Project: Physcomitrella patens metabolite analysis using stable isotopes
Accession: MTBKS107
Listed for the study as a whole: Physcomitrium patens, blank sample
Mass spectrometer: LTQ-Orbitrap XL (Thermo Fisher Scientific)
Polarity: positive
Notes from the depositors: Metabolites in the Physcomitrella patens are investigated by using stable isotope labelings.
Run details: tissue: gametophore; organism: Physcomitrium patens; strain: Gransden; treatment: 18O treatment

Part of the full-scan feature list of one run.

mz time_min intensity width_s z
343.228 43.72 2.9e5 16 1
345.232 43.72 2.1e5 16 1
729.423 43.79 2.4e5 16 1
596.517 43.83 1.5e5 215 -
527.375 43.91 1.4e5 16 1
689.428 43.91 1.3e5 14 1
271.243 43.91 1.3e5 16 1
624.389 43.99 1.3e5 14 1
301.217 44.02 1.8e5 16 -
595.514 44.02 1.8e5 229 -
593.507 44.02 1.5e5 231 -
379.286 44.06 2.0e5 14 1
558.366 44.06 1.5e5 14 1
541.339 44.06 1.4e5 14 1
708.419 44.14 2.3e5 18 1
181.123 44.14 1.2e5 18 -
200.195 44.25 2.1e5 9 -
517.339 44.29 1.6e5 12 1
534.365 44.29 1.4e5 12 1
1002.764 44.29 1.4e5 12 1
355.285 44.33 1.7e5 14 1
594.510 44.53 1.7e5 235 -
567.422 44.53 1.6e5 68 -
825.487 44.66 3.2e5 13 1
842.514 44.66 1.8e5 13 1
663.434 44.66 1.2e5 13 1
708.419 44.70 1.9e5 47 1
373.254 44.82 3.9e5 12 1
393.269 44.82 2.7e5 12 1
391.264 44.87 5.3e5 12 1
552.332 44.87 1.8e5 20 1
670.431 44.87 1.3e5 15 1
279.233 44.91 1.5e5 12 1
226.217 44.99 2.0e5 12 1
616.465 45.11 2.0e5 15 1
568.459 45.19 7.7e5 12 1
775.538 45.19 2.9e5 57 1
617.498 45.19 1.5e5 125 -
676.457 45.19 1.5e5 14 1
937.592 45.19 1.2e5 51 -
613.485 45.27 6.9e5 64 1
303.233 45.27 4.8e5 11 1
954.618 45.27 3.4e5 46 1
391.265 45.27 1.8e5 14 1
796.578 45.27 1.2e5 116 -
797.581 45.27 1.2e5 118 1
572.439 45.31 4.0e5 13 1
327.079 45.31 3.2e5 11 1
234.186 45.31 1.6e5 13 -
795.575 45.31 1.2e5 121 -
712.478 45.45 2.6e5 14 1
528.412 45.52 6.1e5 12 1
267.173 45.52 2.0e5 12 1
715.444 45.55 1.4e5 12 -
708.419 45.58 1.5e5 17 1
553.391 45.58 1.4e5 12 1
959.576 45.66 1.8e5 13 1
618.502 45.66 1.4e5 121 -
484.386 45.73 7.9e5 13 1
616.495 45.73 1.7e5 125 -
475.328 45.73 1.3e5 13 1
467.359 45.76 1.4e5 13 1
316.285 45.91 6.0e5 13 1
853.497 45.91 3.4e5 11 1
888.534 45.94 4.4e5 11 1
423.333 45.94 2.5e5 13 1
553.391 45.94 1.6e5 13 1
715.444 45.94 1.5e5 13 1
871.508 45.94 1.3e5 13 1
912.534 45.94 1.2e5 11 1
583.417 46.13 5.6e5 14 1
601.427 46.13 5.0e5 14 1
605.436 46.13 3.2e5 14 1
587.425 46.13 2.8e5 14 1
565.406 46.13 1.8e5 14 1
620.434 46.13 1.3e5 14 1
379.307 46.17 3.6e5 12 1
690.473 46.17 1.5e5 31 1
410.349 46.17 1.5e5 12 1
424.365 46.17 1.4e5 12 1
743.475 46.17 1.4e5 12 1
401.289 46.17 1.2e5 12 1
295.228 46.24 6.2e5 13 1
309.222 46.32 2.4e5 15 1
335.280 46.35 6.0e5 13 1
352.307 46.39 8.4e5 13 1
804.541 46.39 5.9e5 41 -
380.338 46.39 1.8e5 13 1
366.323 46.39 1.5e5 13 1
357.262 46.39 1.2e5 13 1
608.394 46.42 5.5e5 18 1
319.228 46.42 3.2e5 13 1
329.237 46.46 2.0e5 16 1
327.233 46.50 4.0e5 13 1
308.281 46.50 3.7e5 16 1
291.254 46.50 3.5e5 16 1
650.405 46.50 2.0e5 13 1
331.285 46.53 1.3e5 11 1
364.270 46.73 7.2e5 11 1
347.244 46.73 2.8e5 11 1
818.565 46.73 2.4e5 20 1
765.517 46.73 1.2e5 22 1
698.441 46.77 2.5e5 23 1
786.494 46.88 1.5e5 12 1
954.618 46.94 2.7e5 57 1
341.095 47.01 2.2e5 10 1
714.436 47.08 2.7e5 13 1
961.592 47.08 1.6e5 13 1
674.441 47.30 4.4e5 17 1
686.441 47.34 7.3e5 15 1
675.678 47.34 1.3e5 43 1
985.592 47.34 1.2e5 11 1
603.431 47.37 1.8e5 21 1
587.425 47.37 1.5e5 15 1
565.406 47.37 1.3e5 17 1
583.416 47.41 3.9e5 23 1
340.349 47.44 2.1e5 57 1
338.350 47.51 1.7e5 47 -
574.449 47.51 1.5e5 97 -
571.439 47.58 2.8e5 93 -
563.467 47.58 1.2e5 72 -
572.443 47.62 2.7e5 99 -
573.446 47.62 2.1e5 93 -
660.434 47.65 4.9e5 17 1
607.386 47.65 2.4e5 17 1
745.491 47.65 2.3e5 13 1
619.426 47.65 1.3e5 110 -
622.410 47.65 1.2e5 17 1
625.397 47.68 2.4e5 17 1
568.430 47.76 2.1e5 81 -
570.436 47.79 2.6e5 95 -
663.412 47.79 1.3e5 13 1
558.450 47.83 8.1e5 68 -
559.453 47.83 5.6e5 74 -
756.483 47.83 3.4e5 15 1
560.457 47.83 3.4e5 72 -
569.433 47.83 2.2e5 95 -
700.457 47.83 1.8e5 45 -
874.598 47.83 1.5e5 82 1
562.463 47.83 1.5e5 72 -
634.410 47.87 3.1e5 17 1
702.436 47.87 2.6e5 13 1
298.275 47.94 1.6e5 13 1
561.460 48.01 2.2e5 72 -
636.426 48.01 1.3e5 18 -
662.441 48.01 1.3e5 16 1
826.518 48.05 3.8e5 18 1
791.481 48.09 5.4e5 16 1
629.428 48.09 2.3e5 18 1
728.488 48.16 8.0e5 16 1
663.500 48.20 3.2e5 42 1
1004.634 48.24 2.8e5 41 1
825.554 48.24 1.9e5 42 1
279.160 48.36 6.3e5 12 1
149.024 48.36 2.1e5 12 1
205.087 48.36 1.4e5 12 1
585.421 48.44 1.5e5 17 1
796.478 48.47 8.3e5 14 1
732.483 48.47 1.5e5 17 1
738.517 48.51 1.6e5 28 1
559.438 48.51 1.6e5 30 1
355.110 48.55 1.2e5 12 1
567.421 48.59 2.1e5 43 -
791.481 48.59 1.7e5 16 1
826.518 48.59 1.6e5 16 1
349.275 48.67 1.8e5 24 1
383.259 48.75 3.0e5 15 1
385.263 48.75 2.1e5 15 1
689.428 48.82 1.6e5 13 1
527.375 48.82 1.3e5 13 1
704.488 48.85 3.6e5 19 1
744.483 48.85 3.1e5 17 1
828.541 48.89 5.4e5 37 -
829.539 48.89 5.1e5 32 1
778.525 48.89 1.4e5 26 1
613.484 48.89 1.3e5 38 1
798.567 48.89 1.2e5 51 1
747.506 49.10 2.7e5 13 1
660.434 49.10 2.6e5 17 1
481.354 49.10 1.2e5 17 1
774.567 49.17 2.1e5 46 1
772.478 49.17 1.4e5 13 1
636.425 49.29 2.0e5 20 1
172.134 49.43 1.7e5 11 1
188.129 49.43 1.5e5 11 -
274.160 49.47 3.7e5 11 1
415.358 49.47 1.7e5 41 1
644.496 49.51 1.2e5 34 1
643.514 49.59 1.9e5 51 -
641.507 49.59 1.6e5 78 -
720.483 49.59 1.6e5 18 1
820.587 49.59 1.4e5 47 -
825.603 49.59 1.4e5 49 1
552.404 49.67 4.9e5 21 1
310.311 49.67 2.1e5 25 1
644.517 49.67 1.7e5 54 -
822.594 49.67 1.7e5 49 -
645.520 49.67 1.5e5 51 -
600.470 49.70 2.2e5 34 1
823.597 49.70 1.9e5 47 1
642.510 49.70 1.8e5 53 -
821.590 49.70 1.5e5 49 -
556.443 49.96 4.3e5 90 -
425.379 49.96 1.7e5 64 -
660.425 49.96 1.3e5 19 1
411.279 50.03 6.1e5 17 1
403.234 50.03 3.6e5 11 1
170.160 50.03 1.4e5 78 -
172.134 50.06 2.3e5 13 1
621.430 50.10 1.4e5 30 1
603.420 50.14 5.9e5 39 1
617.421 50.14 2.7e5 46 1
980.634 50.14 2.2e5 42 1
512.417 50.18 3.3e5 35 -
639.500 50.25 6.8e5 42 -
801.554 50.25 3.2e5 38 1
963.607 50.25 1.3e5 38 1
506.255 50.29 1.3e5 13 1
489.229 50.32 1.9e5 11 1
573.298 50.32 1.8e5 11 1
338.343 50.32 1.5e5 44 1
576.297 50.32 1.2e5 13 1
554.437 50.36 4.7e5 73 -
468.391 50.36 4.3e5 32 1
553.433 50.36 4.0e5 76 -
555.440 50.36 4.0e5 76 -
602.421 50.36 3.7e5 11 -
640.504 50.36 3.1e5 49 -
557.447 50.36 2.6e5 90 -
335.259 50.36 2.5e5 38 1
558.450 50.36 1.7e5 76 -
559.453 50.36 1.4e5 71 -
715.444 50.40 4.6e5 13 1
553.391 50.40 2.6e5 13 1
748.510 50.40 1.8e5 33 1
361.254 50.43 1.8e5 15 1
785.462 50.47 2.2e5 26 1
581.401 50.47 1.6e5 40 -
764.533 50.50 7.0e5 31 1
747.506 50.50 3.7e5 33 -
729.496 50.50 1.4e5 29 1
587.425 50.54 1.6e5 16 1
583.416 50.58 7.0e5 25 1
424.365 50.58 4.7e5 33 1
329.212 50.58 2.0e5 14 1
615.406 50.58 2.0e5 43 1
407.338 50.58 1.5e5 33 1
602.430 50.77 6.0e5 30 1
380.338 50.77 3.3e5 34 1
363.312 50.77 2.4e5 36 1
691.444 50.77 2.0e5 11 1
529.390 50.77 1.8e5 14 1
298.217 50.77 1.4e5 11 1
512.417 50.85 1.4e5 14 1
619.437 50.88 1.5e5 12 1
645.520 50.88 1.3e5 21 -
349.254 50.92 3.0e5 12 1
814.525 50.92 2.1e5 19 1
336.312 50.92 1.8e5 30 1
643.514 50.92 1.6e5 21 -
319.285 50.92 1.4e5 14 1
642.510 50.92 1.4e5 23 -
644.517 50.92 1.4e5 21 -
585.432 50.92 1.3e5 14 1
556.451 51.09 3.1e5 20 -
691.453 51.09 1.7e5 10 1
558.457 51.09 1.7e5 22 -
529.397 51.09 1.4e5 10 1
589.492 51.17 7.5e5 25 1
367.269 51.17 4.3e5 15 1
344.321 51.17 3.1e5 15 1
751.548 51.17 2.6e5 22 1
369.273 51.17 2.0e5 12 1
639.509 51.17 1.9e5 22 -
913.603 51.17 1.2e5 22 1
702.548 51.25 2.1e5 17 1
424.370 51.25 2.0e5 12 1
407.343 51.25 1.4e5 15 1
823.549 51.29 1.5e5 12 1
338.290 51.33 2.4e5 22 1
567.429 51.33 2.3e5 42 1
363.316 51.41 2.8e5 15 1
380.343 51.41 1.3e5 15 1
336.331 51.46 4.2e5 25 1
658.520 51.50 3.3e5 15 1
284.299 51.50 1.9e5 22 -
615.414 51.50 1.3e5 42 1
427.364 51.50 1.2e5 37 1
319.289 51.54 3.3e5 12 1
619.444 51.62 4.6e5 15 1
603.438 51.62 2.6e5 15 1
623.454 51.62 2.3e5 15 1
583.423 51.66 7.5e5 32 1
594.508 51.66 3.0e5 47 -
592.501 51.70 4.1e5 44 -
593.505 51.70 3.8e5 47 -
591.498 51.70 3.7e5 49 -
595.511 51.70 2.2e5 42 -
596.515 51.70 1.4e5 44 -
275.262 51.74 1.7e5 15 1
585.428 51.86 4.9e5 27 1
839.541 51.95 1.6e5 10 1
603.437 51.99 2.8e5 20 1
619.432 51.99 1.6e5 30 -
509.411 52.03 1.4e5 20 1
336.330 52.07 2.8e5 20 1
617.428 52.11 2.2e5 32 1
614.492 52.15 4.7e5 27 1
465.384 52.19 1.8e5 27 1
510.442 52.23 1.9e5 17 1
283.178 52.23 1.2e5 17 1
393.283 52.32 8.4e5 12 1
570.464 52.32 7.8e5 22 1
395.288 52.32 3.8e5 12 1
777.560 52.35 1.2e5 24 1
615.505 52.39 4.0e5 24 1
421.357 52.39 2.7e5 17 1
466.415 52.39 2.4e5 44 -
239.152 52.39 1.4e5 17 1
508.427 52.43 2.0e5 24 1
522.442 52.43 1.3e5 24 1
956.641 52.43 1.2e5 37 1
547.367 52.51 1.3e5 44 -
377.330 52.56 4.2e5 25 1
464.400 52.56 2.3e5 17 1
478.416 52.56 1.3e5 17 1
195.125 52.60 1.6e5 45 1
496.426 52.72 2.8e5 17 1
617.520 52.72 2.8e5 37 1
503.340 52.72 2.0e5 20 1
333.303 52.72 1.8e5 17 1
151.098 52.72 1.4e5 17 -
487.366 52.72 1.2e5 15 -
350.330 52.76 3.3e5 15 1
796.601 52.76 2.4e5 27 1
364.346 52.76 1.7e5 32 1
378.362 52.76 1.3e5 22 1
452.399 52.88 4.3e5 25 1
443.339 52.88 3.0e5 22 1
439.387 52.88 2.3e5 44 -
459.313 52.88 2.1e5 25 1
401.288 53.05 8.3e5 15 1
408.372 53.05 7.0e5 27 1
422.388 53.05 4.7e5 18 1
399.312 53.05 2.2e5 40 1
415.286 53.05 1.7e5 42 1
617.426 53.05 1.5e5 25 1
708.518 53.05 1.3e5 32 1
352.324 53.09 1.5e5 15 1
429.377 53.14 2.5e5 15 -
394.350 53.22 1.7e5 13 -
401.281 53.26 2.2e5 25 -
611.275 53.30 4.4e5 20 1
665.509 53.43 1.6e5 25 1
716.546 53.43 1.5e5 22 1
567.415 53.43 1.3e5 30 1
1006.639 53.47 1.6e5 25 1
672.521 53.59 2.2e5 23 1
650.434 53.68 1.4e5 43 1
628.495 53.76 3.0e5 18 1
608.426 54.03 1.6e5 13 -
619.410 54.03 1.2e5 10 1
540.444 54.18 5.7e5 23 1
617.416 54.21 2.8e5 16 1
621.425 54.21 1.2e5 16 1
585.418 54.39 7.1e5 34 -
607.424 54.39 5.7e5 16 1
510.434 54.39 2.1e5 21 1
615.402 54.39 2.0e5 48 1
565.402 54.39 1.9e5 19 1
517.348 54.39 1.7e5 19 1
619.412 54.39 1.6e5 22 1
181.121 54.39 1.4e5 36 1
435.288 54.39 1.2e5 21 1
587.421 54.48 3.1e5 19 1
466.409 54.51 5.2e5 18 1
457.348 54.51 4.2e5 16 1
586.421 54.51 2.6e5 21 -
473.322 54.51 2.2e5 16 1
480.424 54.51 2.2e5 20 1
282.215 54.54 1.3e5 9 -
413.322 54.60 1.5e5 13 1
408.367 54.63 6.9e5 17 1
422.383 54.63 5.2e5 15 1
584.471 54.63 3.7e5 17 1
436.398 54.63 2.9e5 15 1
391.341 54.63 2.3e5 18 1
650.437 54.63 1.3e5 46 -
429.296 54.63 1.2e5 15 1
766.544 54.66 3.4e5 18 1
256.263 54.69 5.6e5 14 1
587.466 54.73 2.9e5 19 1
478.409 54.73 1.7e5 19 1
836.602 55.01 1.4e5 14 1
496.429 55.05 2.6e5 14 1
603.428 55.13 8.4e5 19 1
565.414 55.13 1.2e5 19 1
583.424 55.16 6.8e5 21 1
452.402 55.20 3.7e5 16 1
522.445 55.20 1.2e5 14 1
